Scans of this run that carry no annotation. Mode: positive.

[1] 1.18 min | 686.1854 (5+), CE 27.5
{"m_z": [239.1496, 243.1232, 244.1264, 265.1654, 269.1391, 283.1759, 284.1796, 287.1498, 305.1604, 309.1917, 313.1646, 327.2022, 328.2046, 331.1757, 349.1866, 371.2278, 372.2314, 375.2021, 415.2558, 419.2286, 420.2334, 459.2821, 463.2543, 503.3094, 507.2829, 547.3391, 551.3102, 591.3633], "abundance": [940, 706, 116, 134, 177, 999, 115, 699, 98, 106, 118, 912, 125, 532, 82, 626, 92, 571, 474, 382, 114, 419, 340, 250, 190, 99, 148, 96]}

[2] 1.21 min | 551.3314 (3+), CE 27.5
{"m_z": [117.0907, 119.0488, 130.0859, 131.0700, 133.0863, 137.0602, 137.0679, 155.0700, 175.0962, 177.1128, 181.0854, 195.1225, 199.0966, 225.1127, 239.1489, 257.2498, 269.1398, 283.1760, 287.1517, 313.1649, 319.0701, 357.8703, 371.2288, 401.2184, 807.4100, 807.8887, 866.0201, 1538.7124], "abundance": [26, 30, 30, 84, 999, 170, 26, 80, 75, 250, 73, 32, 50, 40, 50, 27, 40, 49, 47, 29, 31, 31, 40, 35, 43, 47, 42, 43]}

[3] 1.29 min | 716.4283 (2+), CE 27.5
{"m_z": [99.0423, 111.0421, 113.0577, 130.0845, 131.0680, 133.0837, 133.0949, 137.0574, 154.7485, 154.8598, 155.0679, 157.0836, 175.0942, 177.1096, 195.1203, 199.0939, 239.1496, 243.1204, 283.1760, 287.1454, 327.1983, 331.1737, 371.2253, 419.2253, 1391.7509, 1392.7485, 1393.7482, 1394.7433], "abundance": [20, 42, 39, 20, 35, 556, 76, 28, 65, 72, 36, 23, 24, 142, 34, 24, 35, 23, 34, 29, 34, 22, 25, 21, 195, 848, 999, 202]}

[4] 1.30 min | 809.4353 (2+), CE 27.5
{"m_z": [809.4457, 1595.9030, 1596.9030], "abundance": [999, 22, 5]}

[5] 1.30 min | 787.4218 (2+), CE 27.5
{"m_z": [787.4324, 1551.8735], "abundance": [999, 28]}

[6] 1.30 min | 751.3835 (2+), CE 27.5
{"m_z": [162.6470, 751.3930, 1463.8228, 1464.8228], "abundance": [70, 470, 999, 218]}

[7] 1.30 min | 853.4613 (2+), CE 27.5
{"m_z": [853.4717, 1683.9476], "abundance": [999, 22]}

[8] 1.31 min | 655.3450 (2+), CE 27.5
{"m_z": [133.0864, 655.3533, 963.5363, 964.0381, 1287.7169, 1288.7124], "abundance": [6, 999, 14, 13, 44, 7]}

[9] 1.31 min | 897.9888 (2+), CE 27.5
{"m_z": [897.9996, 1772.0150, 1773.0084], "abundance": [999, 17, 22]}

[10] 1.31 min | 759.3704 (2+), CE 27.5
{"m_z": [164.4214, 759.3787, 1479.7966, 1480.7974], "abundance": [72, 327, 999, 191]}

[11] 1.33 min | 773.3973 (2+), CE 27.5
{"m_z": [167.5390, 773.4062, 1507.8488, 1508.8507], "abundance": [49, 571, 999, 214]}

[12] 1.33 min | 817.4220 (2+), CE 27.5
{"m_z": [177.3225, 817.4326, 1595.9011, 1596.8969], "abundance": [52, 693, 999, 233]}

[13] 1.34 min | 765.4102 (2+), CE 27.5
{"m_z": [765.4187, 1507.8473], "abundance": [999, 27]}

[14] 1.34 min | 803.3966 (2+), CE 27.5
{"m_z": [174.2047, 766.4250, 803.4049, 1567.8489, 1568.8401], "abundance": [53, 22, 455, 999, 134]}

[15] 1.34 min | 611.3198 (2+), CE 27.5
{"m_z": [87.0444, 89.0599, 133.0863, 611.3268, 897.4990, 897.9971, 1199.6637, 1200.6694], "abundance": [12, 39, 28, 999, 68, 45, 56, 8]}

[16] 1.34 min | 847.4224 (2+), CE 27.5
{"m_z": [183.9884, 809.9442, 847.4335, 1655.9014, 1656.8810], "abundance": [55, 23, 641, 999, 146]}

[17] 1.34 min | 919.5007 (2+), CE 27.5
{"m_z": [919.5109, 1816.0239], "abundance": [999, 16]}

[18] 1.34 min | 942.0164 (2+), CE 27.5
{"m_z": [942.0259, 1845.0103, 1860.0385, 1861.0560], "abundance": [999, 6, 13, 15]}

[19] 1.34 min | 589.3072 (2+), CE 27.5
{"m_z": [87.0443, 89.0599, 91.9500, 95.0496, 111.0446, 133.0863, 137.0605, 155.0708, 177.1121, 589.3137, 1155.6378, 1156.6423], "abundance": [20, 84, 6, 7, 6, 55, 6, 5, 11, 999, 59, 10]}

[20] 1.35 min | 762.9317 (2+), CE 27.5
{"m_z": [111.0444, 131.0709, 133.0863, 137.0603, 155.0704, 177.1125, 261.1318, 305.1582, 349.1840, 393.2106, 437.2363, 481.2633, 525.2895, 569.3161, 613.3416, 873.4606, 917.4955, 961.5222, 1111.6150, 1124.6194, 1125.1184, 1125.6127, 1155.6366, 1199.6580, 1243.6879, 1287.7150, 1331.7440, 1375.7714], "abundance": [86, 74, 999, 74, 74, 197, 94, 169, 219, 246, 238, 350, 288, 216, 130, 91, 80, 97, 81, 270, 302, 88, 148, 224, 326, 341, 338, 198]}

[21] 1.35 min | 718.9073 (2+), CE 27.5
{"m_z": [111.0443, 131.0709, 133.0862, 177.1124, 261.1311, 305.1573, 349.1841, 393.2099, 437.2366, 481.2636, 497.2351, 525.2897, 569.3156, 613.3428, 873.4709, 917.4946, 961.5160, 1058.5753, 1059.0789, 1067.5848, 1111.6116, 1155.6360, 1199.6631, 1215.6449, 1216.6462, 1243.6907, 1260.6705, 1287.7151], "abundance": [119, 87, 999, 180, 142, 191, 211, 233, 269, 335, 93, 282, 197, 87, 92, 88, 81, 133, 154, 115, 210, 303, 386, 96, 96, 357, 99, 245]}

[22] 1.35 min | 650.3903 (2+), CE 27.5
{"m_z": [91.9526, 95.0495, 99.0443, 111.0445, 113.0603, 130.0870, 131.0706, 133.0863, 137.0600, 155.0704, 157.0868, 175.0976, 177.1126, 195.1230, 199.0972, 221.1398, 239.1497, 243.1241, 283.1770, 287.1486, 327.2012, 331.1776, 963.5358, 964.0413, 1259.6682, 1260.6683, 1261.6680, 1262.6498], "abundance": [37, 63, 65, 82, 42, 32, 80, 999, 65, 88, 34, 49, 222, 62, 49, 36, 76, 53, 51, 58, 36, 40, 37, 62, 83, 329, 398, 61]}

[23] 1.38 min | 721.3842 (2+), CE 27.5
{"m_z": [133.0863, 180.3438, 721.3927, 1419.7976], "abundance": [14, 5, 999, 30]}

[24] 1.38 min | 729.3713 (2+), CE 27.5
{"m_z": [157.7549, 729.3796, 1419.7964, 1420.7892], "abundance": [71, 413, 999, 126]}

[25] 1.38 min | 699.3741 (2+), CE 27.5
{"m_z": [133.0861, 699.3793, 1375.7698, 1376.7808], "abundance": [16, 999, 36, 7]}

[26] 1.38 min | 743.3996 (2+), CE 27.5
{"m_z": [133.0861, 743.4056, 1463.8204], "abundance": [7, 999, 29]}

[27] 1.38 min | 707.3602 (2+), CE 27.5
{"m_z": [133.0863, 152.8631, 177.1125, 707.3670, 1375.7703, 1376.7690], "abundance": [77, 70, 21, 359, 999, 266]}

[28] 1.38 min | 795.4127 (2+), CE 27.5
{"m_z": [172.4306, 795.4188, 1551.8749, 1552.8748], "abundance": [52, 602, 999, 283]}

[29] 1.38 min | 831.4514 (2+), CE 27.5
{"m_z": [831.4583, 1639.9282, 1640.9003], "abundance": [999, 26, 5]}

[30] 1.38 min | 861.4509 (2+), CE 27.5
{"m_z": [187.1064, 861.4589, 1683.9541, 1684.9442], "abundance": [52, 888, 999, 257]}

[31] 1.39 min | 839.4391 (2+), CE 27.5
{"m_z": [182.2144, 839.4454, 1639.9286, 1640.9182], "abundance": [52, 794, 999, 270]}

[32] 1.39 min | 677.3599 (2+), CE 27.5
{"m_z": [133.0863, 177.1130, 677.3665, 1331.7418, 1332.7402], "abundance": [28, 6, 999, 35, 6]}

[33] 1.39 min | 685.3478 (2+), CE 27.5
{"m_z": [133.0846, 147.9711, 685.3536, 1331.7438, 1332.7462], "abundance": [72, 68, 334, 999, 172]}

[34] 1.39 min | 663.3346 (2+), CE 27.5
{"m_z": [91.9534, 133.0863, 143.0795, 663.3405, 1287.7161, 1288.7156], "abundance": [20, 61, 69, 260, 999, 114]}

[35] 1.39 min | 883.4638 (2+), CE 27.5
{"m_z": [191.9982, 192.1096, 883.4727, 1727.9829, 1728.9817, 1729.9709], "abundance": [30, 52, 469, 583, 999, 113]}

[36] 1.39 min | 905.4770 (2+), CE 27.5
{"m_z": [196.8898, 905.4855, 1772.0077, 1773.0095], "abundance": [52, 999, 987, 199]}

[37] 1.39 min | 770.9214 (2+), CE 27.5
{"m_z": [111.0447, 131.0708, 133.0863, 155.0710, 177.1127, 277.1066, 321.1311, 365.1577, 409.1848, 453.2113, 497.2363, 541.2640, 585.2896, 629.3169, 845.4005, 889.4418, 933.4593, 977.4951, 1021.5211, 1065.5352, 1127.5645, 1171.6288, 1215.6444, 1259.6659, 1303.6946, 1304.6721, 1347.7203, 1391.7418], "abundance": [92, 81, 999, 94, 184, 124, 158, 241, 268, 284, 323, 387, 301, 179, 89, 130, 104, 143, 125, 117, 91, 181, 271, 469, 522, 82, 457, 384]}

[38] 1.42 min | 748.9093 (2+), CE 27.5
{"m_z": [111.0444, 131.0704, 133.0863, 177.1122, 277.1057, 321.1313, 365.1577, 409.1846, 453.2086, 497.2358, 541.2625, 585.2894, 629.3107, 673.3416, 889.4319, 933.4611, 977.4875, 1021.5114, 1065.5294, 1083.5485, 1127.5680, 1153.5775, 1171.6110, 1215.6350, 1259.6643, 1260.6442, 1303.6930, 1347.7236], "abundance": [105, 108, 999, 216, 163, 132, 250, 211, 246, 352, 329, 226, 145, 100, 167, 125, 152, 125, 107, 113, 158, 116, 318, 456, 539, 105, 446, 323]}

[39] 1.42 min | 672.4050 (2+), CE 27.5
{"m_z": [95.0493, 99.0447, 107.0710, 111.0445, 113.0605, 130.0870, 131.0704, 133.0863, 137.0601, 151.0974, 155.0708, 157.0873, 175.0975, 177.1124, 181.0878, 195.1231, 199.0979, 221.1387, 239.1503, 243.1243, 283.1768, 287.1493, 327.2029, 371.2294, 375.2040, 419.2275, 1304.6973, 1305.7001], "abundance": [61, 41, 28, 92, 53, 31, 65, 999, 56, 45, 81, 32, 46, 248, 32, 58, 49, 25, 74, 65, 63, 64, 43, 40, 41, 25, 77, 109]}

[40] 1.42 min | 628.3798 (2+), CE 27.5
{"m_z": [87.0444, 89.0600, 91.9535, 95.0496, 99.0445, 107.0708, 111.0450, 113.0603, 130.0878, 131.0714, 133.0863, 137.0608, 155.0717, 175.0971, 177.1125, 195.1243, 199.0972, 221.1395, 239.1502, 243.1253, 283.1767, 287.1514, 327.2026, 331.1765, 419.2338, 1062.6895, 1216.6246, 1217.6313], "abundance": [168, 999, 49, 46, 29, 33, 76, 33, 32, 31, 707, 38, 43, 52, 184, 61, 56, 32, 52, 37, 40, 32, 39, 44, 33, 29, 55, 85]}

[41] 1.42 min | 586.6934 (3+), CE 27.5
{"m_z": [131.0700, 133.0863, 133.4981, 137.0591, 155.0697, 177.1125, 199.1339, 207.0136, 237.2831, 248.2351, 259.0410, 292.3997, 364.1687, 438.1525, 541.5982, 609.4911, 791.1198, 996.4971, 1276.8214], "abundance": [121, 999, 140, 113, 123, 305, 146, 183, 182, 180, 166, 140, 182, 171, 197, 230, 204, 271, 250]}

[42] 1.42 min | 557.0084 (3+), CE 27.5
{"m_z": [133.0857, 135.3271, 136.1130, 172.3018, 234.4191, 235.4827, 261.5089, 265.5365, 320.5656, 588.5865, 820.5020, 1357.3018], "abundance": [891, 454, 502, 552, 531, 551, 676, 570, 663, 773, 798, 999]}

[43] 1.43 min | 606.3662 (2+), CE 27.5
{"m_z": [87.0443, 89.0600, 91.9514, 109.1799, 111.0447, 115.8369, 131.0704, 133.0862, 137.0596, 142.7644, 155.0703, 157.0874, 175.0961, 177.1128, 239.1494, 453.3794, 721.5113, 914.0544, 987.1801, 1172.6016], "abundance": [301, 999, 150, 55, 102, 53, 87, 758, 73, 53, 74, 58, 64, 174, 64, 60, 62, 74, 73, 105]}

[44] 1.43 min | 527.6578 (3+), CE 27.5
{"m_z": [109.3384, 111.6797, 116.0528, 119.9792, 121.6099, 137.7931, 190.8801, 248.1277, 291.0613, 343.3558, 381.0271, 428.7622, 431.3244, 613.5244, 661.3580, 794.0715], "abundance": [258, 265, 298, 285, 261, 276, 376, 415, 626, 464, 999, 459, 500, 532, 447, 539]}

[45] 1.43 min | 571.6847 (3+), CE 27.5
{"m_z": [133.0858, 168.9891, 183.5466, 195.5565, 212.7736, 246.3504, 334.4418, 371.5857, 396.9943, 425.4558, 635.2775, 1697.1428], "abundance": [903, 368, 376, 406, 363, 563, 497, 453, 999, 493, 598, 720]}

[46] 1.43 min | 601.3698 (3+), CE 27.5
{"m_z": [133.0864, 137.0590, 163.6907, 166.0035, 168.0797, 177.1124, 178.9333, 396.9921, 518.8447, 714.8172], "abundance": [999, 158, 114, 114, 133, 241, 132, 343, 215, 216]}

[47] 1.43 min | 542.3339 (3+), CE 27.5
{"m_z": [127.4742, 133.0860, 133.2746, 141.7889, 170.4272, 190.2058, 206.7389, 245.6444, 259.0215, 337.0620, 413.1339, 416.6552, 474.5290, 1149.8945], "abundance": [504, 609, 652, 464, 557, 660, 833, 674, 782, 929, 989, 853, 820, 999]}

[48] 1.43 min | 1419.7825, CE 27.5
{"m_z": [103.9636, 373.9259, 1419.7958], "abundance": [13, 19, 999]}

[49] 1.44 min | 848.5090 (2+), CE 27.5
{"m_z": [131.0699, 133.0863, 134.0894, 137.0597, 155.0700, 175.0974, 177.1125, 178.1153, 195.1227, 199.0979, 221.1379, 239.1488, 283.1748, 327.2032, 331.1787, 371.2302, 415.2567, 419.2289, 463.2562, 591.9413, 656.9012, 816.1035, 1116.1626, 1655.8845, 1656.9053, 1657.9216, 1658.8976, 1659.9152], "abundance": [77, 999, 55, 63, 97, 62, 262, 39, 32, 29, 29, 36, 42, 69, 32, 31, 48, 51, 36, 36, 29, 32, 37, 75, 91, 457, 318, 45]}

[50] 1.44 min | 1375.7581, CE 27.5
{"m_z": [129.9324, 152.8654, 890.9669, 1185.0497, 1375.7693], "abundance": [12, 55, 20, 21, 999]}

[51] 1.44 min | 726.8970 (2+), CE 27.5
{"m_z": [111.0447, 113.0606, 131.0707, 133.0863, 155.0710, 177.1135, 277.1067, 321.1317, 365.1586, 409.1841, 453.2121, 497.2397, 541.2631, 585.2925, 629.3144, 669.3053, 718.0987, 801.3801, 845.4138, 889.4380, 933.4584, 1065.5519, 1083.5404, 1127.5658, 1171.6035, 1215.6473, 1259.6621, 1303.6926], "abundance": [121, 89, 71, 999, 76, 201, 111, 185, 213, 277, 179, 276, 343, 207, 131, 74, 69, 84, 95, 83, 127, 88, 105, 217, 402, 454, 480, 296]}

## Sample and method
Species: Mus musculus
Mass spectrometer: Thermo Q Exactive Orbitrap
Study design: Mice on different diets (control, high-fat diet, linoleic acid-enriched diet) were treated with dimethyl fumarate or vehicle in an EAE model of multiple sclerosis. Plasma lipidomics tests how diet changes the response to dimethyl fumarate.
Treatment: dimethyl fumarate
Material: blood plasma
Medium: linoleic acid-enriched diet
Sample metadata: chromatography: Reversed phase; Thermo Acclaim C30 (150 x 2.1mm,3um); diet: LA
Data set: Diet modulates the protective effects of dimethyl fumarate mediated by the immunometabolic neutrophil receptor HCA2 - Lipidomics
